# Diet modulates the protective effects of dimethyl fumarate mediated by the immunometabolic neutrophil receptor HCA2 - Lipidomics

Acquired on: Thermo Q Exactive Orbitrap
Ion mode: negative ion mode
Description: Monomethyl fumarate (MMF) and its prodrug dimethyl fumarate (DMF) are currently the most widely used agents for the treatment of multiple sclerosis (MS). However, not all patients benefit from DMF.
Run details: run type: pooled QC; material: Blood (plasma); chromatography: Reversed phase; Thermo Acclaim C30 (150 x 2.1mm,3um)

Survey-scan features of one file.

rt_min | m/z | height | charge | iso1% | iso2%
5.03 | 547.3071 | 1.3e5 | - | - | -
5.03 | 819.2577 | 1.1e5 | - | - | -
5.03 | 615.4610 | 1.1e5 | - | - | -
5.03 | 849.2688 | 1.1e5 | - | - | -
5.03 | 799.2247 | 9.9e4 | - | - | -
5.03 | 615.2947 | 9.9e4 | - | - | -
5.03 | 985.6046 | 9.2e4 | - | - | -
5.03 | 815.2000 | 9.0e4 | - | - | -
5.03 | 917.2562 | 8.9e4 | - | - | -
5.03 | 985.2439 | 5.6e4 | - | - | -
5.07 | 873.2293 | 3.7e5 | 1 | 37 | -
5.07 | 941.2174 | 2.9e5 | 1 | 40 | -
5.07 | 727.2257 | 1.4e5 | 1 | 58 | -
5.07 | 1036.2519 | 1.1e5 | - | - | -
5.07 | 887.2451 | 1.1e5 | - | - | -
5.07 | 731.2371 | 1.0e5 | - | - | -
5.07 | 1077.1909 | 1.0e5 | - | - | -
5.07 | 459.3272 | 1.0e5 | 1 | 42 | -
5.07 | 955.2331 | 8.2e4 | - | - | -
5.07 | 931.1893 | 8.2e4 | - | - | -
5.07 | 618.2694 | 6.7e4 | - | - | -
5.12 | 752.5148 | 5.0e5 | 1 | 45 | -
5.12 | 778.5304 | 4.3e5 | 1 | 48 | -
5.12 | 1009.2047 | 1.8e5 | - | - | -
5.12 | 551.3586 | 9.4e4 | - | - | -
5.18 | 862.6065 | 8.0e4 | - | - | -
5.20 | 951.5777 | 8.5e5 | 1 | 69 | 45
5.20 | 978.5966 | 3.4e5 | 1 | 68 | 21
5.20 | 573.4533 | 1.5e5 | - | - | -
5.20 | 677.4880 | 1.0e5 | 1 | 41 | -
5.20 | 937.5831 | 8.9e4 | 1 | 47 | -
5.20 | 617.4668 | 7.2e4 | 1 | 62 | -
5.20 | 547.9583 | 6.8e4 | - | - | -
5.20 | 665.4883 | 6.8e4 | - | - | -
5.20 | 605.4666 | 6.7e4 | - | - | -
5.20 | 1029.5939 | 5.9e4 | - | - | -
5.20 | 709.5159 | 5.9e4 | 1 | 38 | -
5.20 | 550.3522 | 5.7e4 | - | - | -
5.20 | 510.3343 | 5.2e4 | - | - | -
5.20 | 911.5700 | 4.8e4 | 1 | 88 | -
5.22 | 1005.6325 | 8.7e4 | 1 | 55 | -
5.22 | 670.9028 | 4.7e4 | - | - | -
5.22 | 564.9371 | 4.1e4 | - | - | -
5.22 | 427.3220 | 4.0e4 | - | - | -
5.26 | 508.3567 | 4.1e5 | 1 | 33 | 6
5.26 | 576.3445 | 7.8e4 | 1 | 40 | -
5.26 | 1311.6751 | 6.9e4 | 1 | 57 | -
5.26 | 609.4746 | 4.3e4 | - | - | -
5.26 | 751.9211 | 3.8e4 | - | - | -
5.29 | 467.3209 | 7.3e5 | 1 | 34 | 3
5.29 | 722.5056 | 1.9e5 | 1 | 51 | 12
5.29 | 534.3728 | 9.5e4 | 1 | 30 | -
5.29 | 566.3637 | 8.0e4 | 1 | 40 | -
5.29 | 550.3888 | 5.2e4 | - | - | -
5.29 | 790.4943 | 4.0e4 | - | - | -
5.29 | 636.4260 | 3.8e4 | - | - | -
5.33 | 676.5023 | 2.1e5 | 1 | 31 | 8
5.33 | 547.3086 | 1.6e5 | 1 | 39 | -
5.33 | 564.2991 | 7.5e4 | - | - | -
5.33 | 548.4099 | 6.3e4 | - | - | -
5.33 | 610.4107 | 6.2e4 | 1 | 41 | -
5.33 | 472.3477 | 5.9e4 | - | - | -
5.33 | 683.2841 | 5.7e4 | - | - | -
5.33 | 615.2965 | 5.4e4 | 1 | 31 | -
5.33 | 608.4315 | 5.2e4 | 1 | 33 | -
5.33 | 1506.8192 | 5.1e4 | - | - | -
5.33 | 518.3628 | 3.8e4 | - | - | -
5.33 | 819.2593 | 3.7e4 | - | - | -
5.36 | 492.3471 | 2.5e5 | 1 | 25 | -
5.36 | 522.3941 | 1.7e5 | 1 | 28 | -
5.36 | 582.4157 | 1.5e5 | 1 | 29 | -
5.36 | 552.3685 | 5.4e4 | 1 | 32 | -
5.39 | 422.3075 | 1.2e5 | 1 | 29 | -
5.39 | 446.3321 | 5.4e4 | 1 | 19 | -
5.39 | 683.9338 | 3.9e4 | - | - | -
5.42 | 509.3316 | 1.5e5 | - | - | -
5.42 | 1360.7615 | 4.4e4 | 1 | 86 | -
5.42 | 469.7820 | 3.9e4 | - | - | -
5.45 | 762.5374 | 3.6e4 | - | - | -
5.48 | 501.3958 | 1.3e5 | - | - | -
5.48 | 480.3107 | 7.1e4 | - | - | -
5.48 | 698.4795 | 5.8e4 | 1 | 45 | -
5.51 | 494.3631 | 2.3e5 | 1 | 30 | 6
5.51 | 706.5138 | 6.1e4 | 1 | 46 | -
5.51 | 463.3231 | 4.4e4 | - | - | -
5.53 | 660.5081 | 8.7e4 | 1 | 46 | -
5.53 | 947.5083 | 4.3e4 | 1 | 48 | -
5.56 | 427.3226 | 6.5e4 | 1 | 28 | -
5.59 | 590.4468 | 2.5e5 | 1 | 34 | -
5.59 | 1277.7236 | 1.2e5 | 1 | 70 | -
5.59 | 734.5058 | 1.1e5 | 1 | 53 | -
5.59 | 1231.7177 | 4.2e4 | - | - | -
5.62 | 819.5620 | 4.7e4 | 1 | 21 | -
5.62 | 578.8703 | 3.6e4 | - | - | -
5.69 | 673.3945 | 6.6e5 | - | - | -
5.69 | 923.5077 | 2.8e5 | - | - | -
5.69 | 809.3691 | 2.5e5 | - | - | -
5.69 | 830.5235 | 1.8e5 | - | - | -
5.69 | 741.3821 | 1.4e5 | - | - | -
5.69 | 452.9234 | 6.3e4 | - | - | -
